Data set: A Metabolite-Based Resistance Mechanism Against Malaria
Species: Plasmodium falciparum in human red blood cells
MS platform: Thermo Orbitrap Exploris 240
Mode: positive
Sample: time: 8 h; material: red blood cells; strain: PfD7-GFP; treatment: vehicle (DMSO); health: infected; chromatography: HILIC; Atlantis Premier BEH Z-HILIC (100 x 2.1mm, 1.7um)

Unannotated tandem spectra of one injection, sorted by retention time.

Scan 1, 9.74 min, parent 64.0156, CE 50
41.5581   863; 52.0854   1000; 53.2808   929

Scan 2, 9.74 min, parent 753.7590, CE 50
277.0611   1000; 278.0643   40; 515.1499   46

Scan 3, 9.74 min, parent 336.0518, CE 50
50.3591   903; 63.3822   840; 68.4044   1000; 80.9175   905;
122.3266   791; 148.2727   871

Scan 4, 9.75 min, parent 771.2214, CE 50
293.0096   50; 295.0252   1000; 336.0522   44; 533.1235   242

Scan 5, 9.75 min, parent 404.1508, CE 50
73.4793   212; 90.2189   212; 164.0494   178; 239.1051   1000

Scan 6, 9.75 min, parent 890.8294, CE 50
228.4265   1000; 305.1246   762; 492.4733   796

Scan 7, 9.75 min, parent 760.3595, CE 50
84.1452   227; 85.3246   278; 108.6982   283; 239.1065   1000;
284.0729   463; 735.7024   308

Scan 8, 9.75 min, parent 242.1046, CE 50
88.0756   835; 116.9258   469; 129.1255   467; 131.1181   1000;
133.1245   556; 171.0728   570

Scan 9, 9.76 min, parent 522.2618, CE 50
55.6141   776; 76.8507   996; 131.2381   897; 133.8151   936;
439.7912   946; 493.2484   1000

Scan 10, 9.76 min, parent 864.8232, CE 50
150.1373   117; 168.0564   105; 261.0872   1000; 277.0627   565;
844.8392   124

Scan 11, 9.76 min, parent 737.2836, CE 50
261.0876   1000

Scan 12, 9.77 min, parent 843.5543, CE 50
131.8922   716; 190.6297   750; 205.4274   871; 217.4302   781;
228.4311   857; 588.3599   1000; 622.7463   778
